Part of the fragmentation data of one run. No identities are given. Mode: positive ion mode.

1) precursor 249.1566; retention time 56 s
                 mz  Relative intensity
=======================================
           136.0712                1000
           115.9792                 137
           137.0676                 127
           204.1671                 127
           114.9729                 118
           150.9653                 118
           226.9613                 109
           175.0591                 106
           202.0848                  87
           176.9975                  75
           202.9774                  62

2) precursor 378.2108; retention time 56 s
                 mz  Relative intensity
=======================================
           355.1918                1000
           181.0301                 196
           335.1604                 182
           179.0267                 165
           308.1436                 161
           264.0844                 158
           294.1318                 151
           353.1852                 151
           358.7643                 141
           179.0607                 137
           329.1134                 131
           331.6943                 131
           356.1903                 131
           357.2108                 131
           186.9207                 127
           205.0141                 127
           196.0569                 124
           319.1742                 124
           156.9935                 117
           163.0224                 117
           338.2032                 117
           173.0058                 113
           267.0560                 113
           228.2033                 110
           193.0328                 103
           285.3452                 103
           334.1531                 103
           123.1159                 100

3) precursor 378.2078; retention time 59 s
                 mz  Relative intensity
=======================================
           355.1950                1000
           335.1659                 490
           356.1982                 381
           337.1802                 280
           353.1806                 196
           312.8651                 182
           231.0007                 175
           283.0981                 175
           173.0259                 171
            89.0563                 154
           191.0160                 150
           227.2027                 150
           189.0347                 143
           339.9993                 143
           167.0134                 140
           203.0117                 136
           239.0373                 136
           144.9878                 129
           187.0049                 129
           269.0212                 122
            81.0694                 119
           179.0196                 119
           252.9625                 119
           354.1708                 119
           360.2607                 119
           155.0156                 115
           210.0107                 115
           351.2005                 115

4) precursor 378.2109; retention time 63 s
                 mz  Relative intensity
=======================================
           355.1926                1000
           353.1862                 287
           356.2051                 260
           337.1783                 252
           335.1763                 236
           283.1117                 229
           338.8887                 209
           227.2054                 205
           374.0249                 190
           159.0189                 182
           376.6776                 178
           329.0069                 167
           375.2195                 151
           332.1552                 143
           354.1836                 143
           143.9574                 136
           224.0566                 136
           344.8649                 136
           142.9531                 132
           203.0655                 132
           188.0092                 128
           278.8693                 128
           333.1232                 128
           139.9860                 124
           153.0029                 124
           303.6821                 124
           332.8183                 124
           338.1918                 124

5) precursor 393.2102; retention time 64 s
                 mz  Relative intensity
=======================================
           393.2125                1000
           149.0237                 226
           347.1911                 168
           327.1665                 122
           307.1357                  73
           325.1470                  65
           237.0539                  59
           165.0413                  57
           124.9718                  47
           295.1067                  47
           152.9966                  45
           193.0412                  45
            85.0995                  43
           130.9765                  43
           329.1741                  41
           132.9579                  40
           167.0349                  40
           281.1656                  40
           116.9604                  39
           121.0980                  39
           391.2476                  39
           136.9550                  38
           224.9888                  38
           298.2798                  38
           225.1076                  37
           274.1196                  37
           221.0960                  33
           278.2079                  33

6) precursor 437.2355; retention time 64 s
                 mz  Relative intensity
=======================================
           437.2376                1000
           331.2123                 124
           347.1848                 102
           311.2309                 100
           325.1864                  89
           342.2126                  85
           204.0259                  80
           136.0702                  78
           215.0323                  73
           199.1698                  69
           115.0540                  65
           327.1405                  65
           355.1509                  65
           430.8372                  62
           335.1790                  60
           356.1903                  60
           133.9815                  56
           249.0772                  55
           165.0329                  53
           321.2057                  53
           339.2264                  53
           433.9352                  53
           304.1000                  51
           329.0394                  51
           340.1069                  51
           370.2107                  51
           395.1099                  47
           338.9994                  45

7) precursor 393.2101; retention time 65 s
                 mz  Relative intensity
=======================================
           393.2094                1000
           347.1859                 120
           149.0219                  53
           365.2000                  53
           367.2134                  51
           348.1848                  44
           157.0166                  43
           309.1748                  41
           160.9801                  41
           268.8513                  39
           330.1520                  37
           270.8529                  35
           330.1861                  35
           355.1820                  34
           142.9720                  32
           192.0078                  31
           209.0748                  30
           269.0812                  30
           366.8018                  30
           175.0357                  29
           350.8823                  29
           166.9542                  28
           173.9924                  28
           211.9413                  28
           308.8927                  28
           139.0192                  27
           179.9782                  27
           174.9862                  26

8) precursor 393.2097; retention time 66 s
                 mz  Relative intensity
=======================================
           393.2076                1000
           347.1857                 182
           149.0224                 140
           327.1587                  53
           330.1785                  51
           329.1775                  45
           345.1861                  42
           303.1899                  41
           277.0931                  36
           365.2051                  36
           171.0280                  30
           151.0088                  30
           337.9463                  29
            85.0923                  28
           257.0848                  27
           245.7786                  26
           251.0813                  26
           139.9619                  24
           166.9747                  24
           311.1724                  24
           342.2465                  24
           128.9982                  24
           391.2449                  24
           140.0190                  22
           168.9543                  22
           310.8721                  22
           159.0090                  22
           230.0541                  22

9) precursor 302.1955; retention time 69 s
                 mz  Relative intensity
=======================================
           302.1982                1000
           102.0906                 460
           133.0840                 331
           283.1769                 222
           219.0584                 193
           187.1014                 188
           177.1187                 172
           117.9940                 163
           233.9727                 151
           279.8178                 146
            81.0674                 142
           123.1221                 142
           179.1132                 142
           225.1123                 134
           258.0500                 134
           281.9150                 134
           243.8663                 130
           194.9703                 121
            84.0774                 109
           169.0717                 109
           284.9245                 109
           284.1696                 100
           256.8476                  92
           224.9416                  84
            95.0472                  79
           245.9008                  75
           292.8989                  71
           260.0005                  63

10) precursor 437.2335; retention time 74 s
                 mz  Relative intensity
=======================================
           347.1796                1000
           276.9317                 854
           337.2163                 833
           250.2128                 813
           305.8206                 791
           406.1707                 791
           225.8465                 750
           118.9943                 708
           343.9743                 708
           287.8275                 687
           310.1533                 687
           418.1806                 687
           332.8497                 667
           313.0687                 646
           150.9823                 604
           261.1124                 583
           270.9180                 583
           435.2127                 583
           331.2176                 562
           303.8091                 541
           323.1295                 541
           350.8760                 541
           357.2367                 541
           243.0567                 521
           318.9468                 521
           420.9891                 521
           224.9586                 479
           297.9812                 479

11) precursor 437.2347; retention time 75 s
                 mz  Relative intensity
=======================================
           437.2387                1000
           347.1892                 131
           377.2661                 100
           348.1902                  96
           308.1437                  94
           283.1752                  87
           355.2035                  85
           400.9738                  85
           310.1576                  81
           338.0112                  79
           394.3145                  76
           378.2679                  74
           353.1995                  72
           374.2000                  72
           292.0574                  70
           334.1631                  70
           339.2177                  70
           429.7822                  70
           162.0116                  68
           139.1212                  63
           327.0293                  63
           362.2793                  63
           237.1876                  55
           365.1894                  52
           435.3347                  50
           277.9565                  48
           178.1153                  46
           327.1492                  46

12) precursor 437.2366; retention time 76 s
                 mz  Relative intensity
=======================================
           437.2365                1000
           347.1865                 202
           339.2159                 125
           386.9166                 115
           234.9705                 109
           395.0914                 109
           159.9736                  81
           299.1336                  79
           348.1988                  79
           352.1321                  79
           371.2202                  79
           433.0488                  79
           333.8652                  77
           142.9969                  72
           334.8545                  72
           348.9036                  72
           413.1331                  72
           434.5020                  72
           226.0632                  68
           325.0612                  68
           177.1639                  66
           227.2033                  66
           235.2036                  60
           355.1917                  60
           327.7936                  57
           205.0166                  55
           237.1463                  55
           335.1636                  55

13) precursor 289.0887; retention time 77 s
                 mz  Relative intensity
=======================================
           289.0909                1000
           264.9201                 246
           105.0456                 166
           107.0862                 159
           282.8912                 152
           109.0584                 138
            79.0533                 131
           228.9314                 131
           232.1402                 128
           254.0280                 128
           239.0851                 100
           127.8818                  97
           146.1067                  93
           246.9817                  93
           287.0912                  73
           173.0459                  66
           246.1633                  62

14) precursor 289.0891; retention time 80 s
                 mz  Relative intensity
=======================================
           289.0882                1000
           231.0813                 155
           227.1998                 128
           132.9791                  69
           113.0592                  68
           264.9100                  66
           202.0558                  64
           191.9412                  62
           225.9202                  62
           251.0807                  57
           283.9124                  57
           179.0662                  46
           163.0264                  41
           201.0077                  36
           226.8843                  36
           220.9320                  28
           260.8975                  27
           178.8492                  23

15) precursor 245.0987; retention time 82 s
                 mz  Relative intensity
=======================================
           190.0703                1000
           220.9921                1000
            84.9586                 834
           224.9888                 750
           227.9613                 750
            97.1043                 708
           128.9523                 708
           226.1840                 646
           153.0253                 605
           216.1222                 563
           243.1940                 521
           227.1799                 229

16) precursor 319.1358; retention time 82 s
                 mz  Relative intensity
=======================================
           319.1380                1000
           261.1242                 213
           163.0325                 161
           168.9827                 124
           243.0301                 121
            94.0656                 115
           228.0890                 112
           255.2370                 106
           262.1588                  98
           174.8975                  92
           291.9324                  92
           227.9975                  86
           252.9811                  86
           111.0449                  83
           169.0180                  83
           243.0510                  83
           249.1038                  78
           317.1318                  72
           259.1148                  69
           220.1811                  57
           298.0380                  46

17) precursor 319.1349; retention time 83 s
                 mz  Relative intensity
=======================================
           319.1360                1000
           317.1166                 238
           193.0213                 204
            83.0834                 179
           166.0024                 171
           254.0215                 171
           252.9799                 150
           171.1368                 146
           182.0092                 146
           295.0338                 146
           187.1061                 142
           218.8767                 137
           232.9231                 133
           213.8652                 125
           237.0048                 117
           275.0668                 117
           295.8780                 112
           208.8381                 100
           251.0372                 100
           255.2282                  96
           255.8325                  96
           261.1296                  96
           150.9467                  79
           261.8375                  71
           278.8708                  62
           134.9953                  46

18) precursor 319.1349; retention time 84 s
                 mz  Relative intensity
=======================================
           319.1375                1000
           317.2168                 361
           275.1122                 241
           179.0045                 191
           235.9933                 166
           135.9671                 162
            81.0703                 158
           169.9032                 141
           191.9944                 137
           252.9973                 137
           230.9230                 133
           258.0903                 133
           258.8904                 133
           169.0599                 129
           271.1558                 129
           283.9393                 120
           261.1319                 100
           201.0979                  87
           301.0757                  87

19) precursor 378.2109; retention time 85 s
                 mz  Relative intensity
=======================================
           355.1936                1000
           337.1783                 322
           335.1655                 134
           130.9724                 113
           174.9896                 111
           331.1945                 111
           151.0200                  99
           165.0093                  94
           299.1268                  94
           152.9602                  92
           146.9842                  89
           278.0661                  85
           324.9046                  85
           352.1580                  82
           331.9210                  80
            96.0780                  78
           138.9875                  78
           150.9974                  78
           333.1543                  78
           156.0238                  75
           207.0803                  75
           228.2047                  75
           197.1354                  73
           243.0833                  73
           349.1829                  71
           353.1949                  71
           313.0280                  68
           179.9861                  66

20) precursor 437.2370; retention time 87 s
                 mz  Relative intensity
=======================================
           437.2393                1000
           335.1628                 161
           133.0883                 128
           213.0601                 112
           327.1634                 112
           350.8739                  92
           241.0071                  89
           354.1486                  87
           147.9881                  82
           327.0972                  77
           390.8092                  77
           367.2589                  71
           151.9794                  69
           432.2518                  66
           205.9805                  64
           225.8667                  64
           352.1913                  64
           371.1773                  64
           417.1551                  64
           347.1788                  61
           361.2779                  61
           412.8801                  61
           280.9079                  56
           424.7295                  51
           314.8483                  46
           202.9908                  43
           305.0358                  43
           238.0421                  41

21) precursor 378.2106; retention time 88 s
                 mz  Relative intensity
=======================================
           355.1940                1000
           353.1772                 313
           335.1721                 274
           353.2042                 250
           336.1729                 234
           269.0775                 222
           337.1914                 198
           227.2026                 194
           132.9962                 187
           333.1562                 187
           335.2553                 182
           353.8816                 175
           132.9578                 167
           346.9042                 163
           338.1834                 159
           155.0132                 155
           201.0221                 151
           241.0519                 151
           281.8485                 151
           228.1972                 147
           159.9816                 143
           182.0186                 143
           323.3359                 143
           325.0862                 143
           127.9911                 139
           256.0613                 135
           351.1821                 135
           113.1298                 131

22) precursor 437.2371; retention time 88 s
                 mz  Relative intensity
=======================================
           437.2399                1000
           235.0921                 118
           373.9967                 115
           226.9417                 112
           201.0239                 104
           247.0602                 104
           330.2048                 104
           379.3392                 104
           365.1062                 102
           158.0075                  94
           383.8645                  94
           347.1458                  88
           435.1271                  88
           357.2236                  83
           131.0873                  80
           173.0750                  78
           345.9966                  78
           415.1893                  75
           266.9579                  72
           253.0860                  64
           347.1854                  64
           325.7854                  56
           377.1387                  56
           111.0398                  53
           435.2927                  53
           218.8490                  51
           365.1910                  45

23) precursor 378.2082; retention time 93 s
                 mz  Relative intensity
=======================================
           355.1899                1000
           335.1613                 369
           258.9261                 271
           351.1834                 266
           201.0232                 232
           251.0764                 215
           227.1948                 202
           330.1665                 202
           288.8732                 167
           337.1714                 167
           330.9204                 163
           337.2089                 163
           336.1736                 159
           316.0569                 150
           155.0137                 146
           352.9820                 146
           118.9792                 142
           333.1468                 142
           157.0269                 137
           202.0330                 137
           314.1468                 137
           353.1935                 137
           134.9887                 133
           285.1353                 129
           160.9885                 124
           164.9974                 124
           151.0180                 120
           209.0260                 120

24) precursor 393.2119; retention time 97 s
                 mz  Relative intensity
=======================================
           393.2092                1000
           149.0208                  99
           347.1874                  57
           365.1981                  38
           348.1871                  36
           387.2407                  28
           329.1776                  27
           335.0742                  24
           391.1988                  20
           167.9995                  19
           366.2132                  19
           199.1659                  19
           107.0466                  18
           199.0659                  18
           319.8925                  18
           352.1721                  18
           138.9989                  17
           202.0032                  17
           284.8833                  17
           165.9304                  17
           327.0387                  17
           241.0858                  16
           391.2573                  16
            81.9647                  16
           169.0308                  16
           185.0134                  16
           299.9133                  16
           348.8062                  16

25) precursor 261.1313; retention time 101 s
                 mz  Relative intensity
=======================================
           261.1277                1000
           239.9597                 105
           151.0059                  81
           125.0257                  79
           214.9295                  67
           243.1976                  67
           144.0815                  63
           147.1080                  63
           136.9329                  55
           217.1794                  42
           210.9501                  30
           238.8825                  28
           225.1432                  26

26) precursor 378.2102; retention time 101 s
                 mz  Relative intensity
=======================================
           355.1938                1000
           335.1624                 304
           354.1933                 135
           185.0088                 121
           346.8527                 111
           333.1672                 109
           207.0099                 105
           337.1848                 105
           195.0180                 103
           356.2023                  99
           268.0614                  95
           152.9982                  93
           190.9747                  91
           353.1707                  91
           177.1235                  89
           287.3413                  89
           106.9564                  87
           158.9629                  83
           292.9791                  79
           319.1984                  79
           331.2209                  79
           134.9884                  77
           258.8226                  77
           264.1821                  77
           330.8251                  77
           372.9006                  77
           358.0956                  75
           225.0157                  73

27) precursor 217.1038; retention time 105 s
                 mz  Relative intensity
=======================================
           217.1040                1000
           162.9641                 138
           173.0001                 125
           206.0004                 112
           131.9799                  99
           120.9241                  93
           102.0903                  90
           151.9341                  58
           194.9908                  35

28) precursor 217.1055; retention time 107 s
                 mz  Relative intensity
=======================================
           217.1034                1000
           116.9344                 134
           198.0690                 112
           191.1796                  91
            84.9613                  86
           196.0490                  86
            85.1034                  83
           203.9438                  72
           145.0494                  70
           131.9736                  56
            97.9879                  48
           175.0352                  35

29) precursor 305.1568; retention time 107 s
                 mz  Relative intensity
=======================================
           305.1581                1000
           303.1469                 141
           281.9122                  60
           303.2391                  55
           176.1121                  53
           202.1252                  50
           271.9645                  48
           190.8775                  43
           231.0770                  42
           303.1084                  42
           263.0166                  40
           246.8978                  38
           227.0660                  37
           221.0350                  34
           286.1190                  34
           273.2325                  32
           187.1465                  31
           138.1343                  28
           263.8998                  28
           180.8948                  25
           241.8787                  20
           193.1052                  14

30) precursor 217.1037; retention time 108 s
                 mz  Relative intensity
=======================================
           113.9623                1000
            90.9474                 598
           135.9238                 529
           184.0619                 356
           112.9900                 345
           150.9968                 322
           132.9542                 253
           183.0064                 138

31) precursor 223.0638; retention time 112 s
                 mz  Relative intensity
=======================================
           159.9678                1000
           113.9649                 842
           189.1393                 842
           200.1346                 710
           131.9740                 579
           179.1138                 579
           178.1197                 540
           153.9508                 513
           126.9689                 447
           179.2031                 447
           177.9483                 434
           198.1375                 434
           200.0008                 421
           135.0443                 382
           184.0297                 368
           149.0234                 329
           188.1234                 329
           216.9849                 224
           111.0785                 145

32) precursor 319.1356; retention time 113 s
                 mz  Relative intensity
=======================================
           319.1323                1000
           317.1163                 157
           171.1384                 127
           303.1412                 117
           261.1372                 106
           265.9077                  94
           113.9599                  75
           276.1186                  73
           285.1573                  63
           231.0487                  58
           227.0392                  56
           210.8981                  52
           206.9835                  50
           255.1628                  50
           297.0817                  50
           317.2203                  46
           237.8717                  44
           156.8875                  38
           241.8987                  38
           192.9102                  36
           256.2242                  35
           264.2032                  35

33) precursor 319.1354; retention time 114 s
                 mz  Relative intensity
=======================================
           319.1331                1000
            84.9587                  83
           218.8670                  81
           317.1063                  71
           303.0433                  57
           248.0835                  54
           261.1338                  54
            95.0795                  49
           295.0120                  49
           256.2379                  47
           309.0559                  47
           314.8528                  47
           317.2430                  47
           232.9057                  45
           174.0544                  41
           267.8857                  41
           276.0853                  41
           272.8671                  39
           301.8922                  39
           257.2502                  37
           190.2395                  36
           255.9864                  34
           263.0149                  31
           165.0870                  29
           207.0504                  29
           225.0611                  24

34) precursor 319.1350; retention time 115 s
                 mz  Relative intensity
=======================================
           319.1349                1000
           261.1275                 150
           227.0289                  60
           289.7943                  58
           171.1416                  57
           295.1341                  56
           139.0755                  54
           255.2382                  54
           229.0628                  49
           303.1425                  49
           295.8793                  48
           296.8844                  45
           119.0614                  44
           180.9496                  44
            96.0838                  42
           139.1135                  40
           317.1039                  40
           317.2047                  38
           166.9788                  36
           266.9138                  36
           300.1042                  36
           263.9355                  34
           123.1142                  33
           190.8710                  30
           288.1395                  30
           279.1590                  29
           271.3260                  28
           211.0091                  24

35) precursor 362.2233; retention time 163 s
                 mz  Relative intensity
=======================================
            89.0587                1000
           133.0850                 878
           156.1391                 699
           183.1492                 628
           124.0805                 331
            80.0538                 287
           146.0940                 250
           102.0690                 218
           177.1135                 104
           168.1088                 102
           155.1007                  97
           164.1057                  91
            87.0419                  83
           107.0686                  77
           103.0714                  60
           199.1201                  59
           111.0707                  56
            90.0648                  51
           301.1052                  47
           300.0899                  46
           360.1377                  45
           142.0908                  42
           266.1634                  42
           239.1038                  41
           120.0770                  40
            82.0153                  39
           151.0965                  39
           178.1174                  38

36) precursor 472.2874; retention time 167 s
                 mz  Relative intensity
=======================================
            89.0586                1000
           133.0849                 911
           177.1124                 371
           102.0673                 199
           124.0801                 188
           155.0977                 144
            80.0539                 130
            87.0427                 126
           146.0940                  75
           164.1042                  68
           107.0678                  63
           221.1396                  60
           166.0906                  57
           134.0912                  53
           168.1094                  43
           469.2556                  34
           175.0933                  31
           117.0879                  28
           131.0684                  28
            90.0633                  27
           144.0760                  26
            83.0454                  25
           469.7433                  24
           111.0709                  23
           199.1207                  23
           103.0351                  23
           129.0529                  23
           188.1028                  22

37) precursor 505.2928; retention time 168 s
                 mz  Relative intensity
=======================================
            89.0590                1000
           133.0850                 864
           177.1107                 476
           166.0905                 246
           144.0765                 244
           221.1369                 138
            87.0423                  91
           283.1743                  89
           102.0667                  88
           188.1029                  75
           134.0874                  67
           210.1142                  62
           155.0985                  60
           175.0973                  56
           131.0705                  54
           146.0937                  53
            90.0622                  46
           124.0815                  37
           117.0894                  36
           178.1149                  36
           107.0679                  34
           309.1951                  33
            80.0534                  32
           199.1238                  30
           502.2615                  27
           445.1487                  26
           243.1553                  24
           265.1614                  24

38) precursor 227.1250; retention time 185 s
                 mz  Relative intensity
=======================================
           227.1261                1000
           171.0073                 136
           121.1037                 115
           187.8871                 113
           203.1410                 106
           151.1138                  99
           181.9562                  99
           167.1059                  87
            79.0522                  64
           149.0963                  56
           140.9749                  52
           114.9632                  49
           205.7557                  45
           198.0054                  26

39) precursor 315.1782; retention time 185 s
                 mz  Relative intensity
=======================================
           315.1764                1000
            79.0555                 115
           135.1160                 110
           145.0967                 108
           285.1837                 104
            87.0419                 102
           151.0795                 100
           117.0589                  97
           189.1109                  95
           129.0496                  91
           243.1534                  84
            90.9486                  82
           210.0610                  80
           197.1413                  76
            91.0535                  74
           235.0918                  74
           196.9816                  65
           218.0311                  65
           312.9251                  65
           120.0769                  63
           177.1241                  63
           108.0881                  61
           272.1022                  58
           295.2188                  58
           134.0889                  56
           139.0743                  56
           168.1100                  56
           313.1918                  54

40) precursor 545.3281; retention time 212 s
                 mz  Relative intensity
=======================================
           545.3287                1000
           171.1370                 340
           542.2701                 134
            89.0582                  85
           542.2210                  82
           133.0848                  78
           131.0858                  76
           543.3202                  76
           543.2238                  64
           225.1839                  61
           227.1442                  47
           186.0857                  45
            99.0424                  44
           323.1790                  44
            83.0877                  43
           419.2217                  43
           543.2797                  43
           171.0917                  41
           388.1753                  40
           542.8120                  40
            95.0830                  38
           221.1440                  37
           478.2422                  37
           115.0608                  36
           129.0703                  36
           239.1681                  36
           363.2466                  36
            81.0683                  35

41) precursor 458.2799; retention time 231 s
                 mz  Relative intensity
=======================================
           171.1367                1000
            89.0592                 174
           133.0840                 166
           172.1420                  69
           414.1613                  68
           391.1452                  65
           409.1643                  62
           455.2513                  48
           285.2412                  44
           277.0009                  43
           161.1357                  41
           173.1425                  38
           458.2774                  36
           107.0846                  34
           177.1145                  33
            93.0693                  29
           175.0928                  28
           127.1101                  25
           107.0705                  22
           295.0139                  22
           327.2210                  20

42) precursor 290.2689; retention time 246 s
                 mz  Relative intensity
=======================================
           290.2701                1000
           242.2471                 249
           226.2177                 212
           243.2531                  93
            88.0743                  73
           122.0825                  56
           288.2546                  51
           102.0530                  46
           246.2419                  39
           275.0570                  33
           163.1106                  32
           192.0881                  31
           228.2327                  30
           214.2241                  28
           184.2100                  23
           129.0726                  23
           106.0866                  22
           210.2195                  22
           118.0808                  21
           270.2416                  21
           108.0862                  20
           120.9642                  20
            81.0593                  19
           183.1132                  18
           227.2161                  10

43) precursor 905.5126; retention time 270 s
                 mz  Relative intensity
=======================================
           825.5561                1000
           826.5594                 425
           827.5613                 105
           821.6049                  59
           822.6089                  31
            89.0574                  22

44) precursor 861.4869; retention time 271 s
                 mz  Relative intensity
=======================================
           781.5295                1000
           782.5340                 434
           783.5377                 103
           778.5834                  33
           777.5818                  30

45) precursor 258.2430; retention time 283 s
                 mz  Relative intensity
=======================================
           258.2427                1000
           230.2471                 357
           240.2339                 124
           231.2457                  47
           212.2391                  33
           226.1882                  10
           241.2331                  10
           102.0903                   8
            90.0573                   8
           240.2736                   8
            86.0589                   7

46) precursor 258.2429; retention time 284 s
                 mz  Relative intensity
=======================================
           258.2427                1000
           230.2469                 478
           240.2328                 158
           231.2524                  68
           212.2299                  40
           241.2333                  23
            90.0515                  17
            85.1036                  13
           109.1014                  13
            83.0860                  11
           235.7832                  11
           137.1308                  11
           131.0710                  10
            86.0996                  10

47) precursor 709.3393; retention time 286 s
                 mz  Relative intensity
=======================================
           707.4177                1000
           709.3387                 580
           529.2799                 145
           297.2466                 104
           469.2502                  99
           133.0856                  82
           589.2886                  63
           185.1312                  61
           409.2379                  60
           705.4488                  58
           649.3177                  54
           706.4231                  53
           591.3088                  47
           327.2277                  39
           619.4045                  39
           706.4622                  35
           666.4187                  35
           131.0815                  34
            93.0686                  26
           530.2733                  26
           705.4020                  26
           159.1189                  25
           661.4103                  23
            79.0521                  22
           147.0792                  22
           531.2938                  22
            89.0584                  22
           199.1232                  22

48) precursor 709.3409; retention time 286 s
                 mz  Relative intensity
=======================================
           707.4197                1000
           709.3383                 363
           469.2570                  69
            89.0595                  52
           529.2700                  52
           297.2431                  36
           706.4457                  34
           470.2552                  29
           535.2769                  28
           589.2976                  28
           177.1102                  27
           649.3224                  27
           590.3057                  25
           117.0685                  25
           159.1141                  25
           133.0865                  24
           221.1422                  22
           619.3977                  22
           409.2289                  22
           141.0663                  22
            93.0687                  20

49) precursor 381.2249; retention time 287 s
                 mz  Relative intensity
=======================================
           381.2253                1000
           321.2046                 158
           379.2467                  95
           322.2046                  68
           341.2138                  44
           199.0404                  34
           319.2268                  31
           109.1018                  26
           359.2325                  25
           259.1668                  25
           262.1794                  24
           180.1962                  20
           227.1989                  18
           167.0415                  17
           280.1997                  17
           345.2424                  17
           361.8633                  17
            89.0604                  17
           136.1077                  16
           115.0772                  16
            79.0514                  16
           151.0940                  16
           211.0415                  16
           149.1324                  15
            83.0876                  15
           263.2421                  15
           192.1044                  13
           159.0814                  13

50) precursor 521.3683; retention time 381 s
                 mz  Relative intensity
=======================================
           255.2319                1000
           283.2623                 191
           256.2336                 132
           133.0860                  56
            95.0834                  45
           284.2650                  39
            89.0584                  30
            81.0686                  30
           109.1013                  26
           463.3027                  26
           519.3285                  26
            85.1003                  25

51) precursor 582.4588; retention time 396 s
                 mz  Relative intensity
=======================================
           283.2636                1000
           284.2669                 173
           565.4327                  69
           133.0859                  41
           582.4576                  40
            89.0590                  38
           177.1120                  28

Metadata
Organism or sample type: Homo sapiens
MS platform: maXis
Preparation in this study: Fecal swab heads extracted with 90% ethanol-water, sonicated, dried and resuspended; reverse-phase C18 UHPLC on Bruker Impact HD qTOF, positive ESI, data-dependent MS/MS.
Extract: 90% ethanol-water
Material: feces (swab extract)
Project: AMG Veg 500 09222016
Accession: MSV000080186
